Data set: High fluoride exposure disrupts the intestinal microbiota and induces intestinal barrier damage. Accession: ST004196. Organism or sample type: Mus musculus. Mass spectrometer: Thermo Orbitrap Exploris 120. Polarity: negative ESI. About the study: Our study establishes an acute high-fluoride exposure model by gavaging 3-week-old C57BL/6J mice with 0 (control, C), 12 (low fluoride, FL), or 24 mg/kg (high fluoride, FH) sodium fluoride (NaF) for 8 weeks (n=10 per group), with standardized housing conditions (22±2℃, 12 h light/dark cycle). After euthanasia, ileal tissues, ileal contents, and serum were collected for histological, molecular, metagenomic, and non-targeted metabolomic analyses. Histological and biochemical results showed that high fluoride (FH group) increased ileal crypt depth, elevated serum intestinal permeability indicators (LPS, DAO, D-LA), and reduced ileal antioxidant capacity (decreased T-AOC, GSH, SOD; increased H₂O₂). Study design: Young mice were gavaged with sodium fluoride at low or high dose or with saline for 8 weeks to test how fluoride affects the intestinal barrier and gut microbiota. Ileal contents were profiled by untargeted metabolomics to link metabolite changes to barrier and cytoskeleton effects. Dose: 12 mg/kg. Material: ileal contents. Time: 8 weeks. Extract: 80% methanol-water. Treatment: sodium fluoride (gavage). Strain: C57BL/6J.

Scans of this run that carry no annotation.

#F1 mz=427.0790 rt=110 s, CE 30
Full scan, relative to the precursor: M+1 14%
218.0109 100
289.0109 87
307.0221 85
399.0846 83
218.9982 41
381.0757 41
265.0044 24
164.0714 17
262.0013 17
221.0138 16
290.0182 15
215.9964 15
280.0153 14
279.9826 13
217.8606 11
261.9711 9
237.0088 7
169.9370 7
196.9498 7

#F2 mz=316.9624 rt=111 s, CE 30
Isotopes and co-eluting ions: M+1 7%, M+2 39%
107.9069 100
61.9882 23
316.9603 11
271.0078 8
153.8998 7
289.0183 6
103.9205 6
75.0085 5
123.9022 4
109.0771 4
161.9070 3

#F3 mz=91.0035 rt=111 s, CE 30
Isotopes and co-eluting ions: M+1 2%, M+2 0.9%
44.9981 100

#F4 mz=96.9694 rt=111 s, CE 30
78.9589 100

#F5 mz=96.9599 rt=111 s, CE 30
96.9599 100
78.9589 5

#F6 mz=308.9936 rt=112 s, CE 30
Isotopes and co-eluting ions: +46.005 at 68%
220.0062 100
263.9958 43
145.9304 43
101.9407 34
282.0067 26
238.0175 12
171.9333 12
127.9443 5
128.0354 4
217.9893 4
219.0135 4
172.9414 3
263.9604 3

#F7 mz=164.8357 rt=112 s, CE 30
147.0448 100
72.0090 33
164.8358 29
148.0484 11
103.0551 5
91.0551 4

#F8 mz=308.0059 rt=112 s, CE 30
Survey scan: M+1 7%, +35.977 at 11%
218.0110 100
262.0022 36
280.0150 26
145.9301 22
101.9407 18
143.9390 14
87.0087 13
169.9379 11
217.8609 11
217.9865 9
235.9987 8
220.0071 8
236.0245 7
132.9182 6
218.8666 6
128.0356 5
215.9962 5

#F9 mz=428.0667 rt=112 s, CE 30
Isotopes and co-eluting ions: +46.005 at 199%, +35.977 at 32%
218.9984 100
291.0063 52
221.0139 50
220.0060 47
265.0040 47
309.0173 35
401.0793 25
383.0656 17
263.9958 16
237.0089 15
282.0061 8
164.0718 7
338.0692 6
410.7684 5
175.0091 5
218.0136 5
171.9336 5
126.9361 5
238.0151 4
289.0107 4
332.3033 4
400.0908 4

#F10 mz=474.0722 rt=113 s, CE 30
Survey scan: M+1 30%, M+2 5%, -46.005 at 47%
265.0033 100
221.0142 42
218.9985 36
145.9309 11
377.9778 9
193.9938 8
192.8917 7
416.1754 7
134.0411 7
167.0376 6

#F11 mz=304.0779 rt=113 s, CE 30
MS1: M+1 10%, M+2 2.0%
61.9882 100

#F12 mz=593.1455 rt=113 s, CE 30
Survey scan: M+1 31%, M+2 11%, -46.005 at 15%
384.0764 100
265.0039 98
218.9997 42
221.0141 23
310.0849 18
212.0126 17
315.2479 16
174.1849 15

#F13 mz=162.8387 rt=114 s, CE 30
162.8386 100
91.0551 2
59.0137 1
147.0451 1
119.0502 1
73.0293 1
44.9981 1
74.0326 1

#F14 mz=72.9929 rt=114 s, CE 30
72.9930 100
44.9981 18

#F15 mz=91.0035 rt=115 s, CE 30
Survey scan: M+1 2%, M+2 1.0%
44.9981 100

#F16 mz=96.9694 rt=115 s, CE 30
78.9589 100

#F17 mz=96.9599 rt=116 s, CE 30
96.9599 100
78.9590 6

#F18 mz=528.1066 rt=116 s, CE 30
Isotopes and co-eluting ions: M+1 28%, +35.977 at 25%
363.0274 100

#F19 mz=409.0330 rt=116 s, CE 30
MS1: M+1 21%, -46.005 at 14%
363.0270 100
290.0132 4
98.9555 4
319.0362 3
183.9701 3

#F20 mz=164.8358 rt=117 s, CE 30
164.8357 100
147.0449 65
72.0090 18
148.0482 10
91.0552 3
96.9598 3
103.0554 2

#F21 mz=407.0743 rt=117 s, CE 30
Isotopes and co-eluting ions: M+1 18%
96.9599 100
128.0349 9
361.0317 8
223.7532 4
292.3126 3

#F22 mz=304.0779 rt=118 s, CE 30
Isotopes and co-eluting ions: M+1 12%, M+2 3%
61.9883 100
213.9329 7
59.9058 7
190.0797 6

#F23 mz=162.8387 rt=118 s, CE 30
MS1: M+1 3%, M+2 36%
162.8387 100
91.0556 1
59.0136 1
119.0496 1
63.0261 1

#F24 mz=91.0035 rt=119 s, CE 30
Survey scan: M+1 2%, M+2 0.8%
44.9981 100

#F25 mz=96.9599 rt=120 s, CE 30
96.9599 100
78.9589 7

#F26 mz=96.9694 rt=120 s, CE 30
78.9589 100

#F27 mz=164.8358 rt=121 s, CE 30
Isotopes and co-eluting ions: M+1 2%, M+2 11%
164.8358 100
147.0449 36
72.0090 9
148.0483 4
96.9597 3
44.9981 1
119.0498 1
85.9355 1

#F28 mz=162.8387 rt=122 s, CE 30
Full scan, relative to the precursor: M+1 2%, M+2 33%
162.8387 100
59.0137 1
91.0551 1
119.0503 1

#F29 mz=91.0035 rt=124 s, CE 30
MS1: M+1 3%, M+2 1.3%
44.9981 100

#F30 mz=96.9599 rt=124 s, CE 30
96.9599 100
78.9589 7
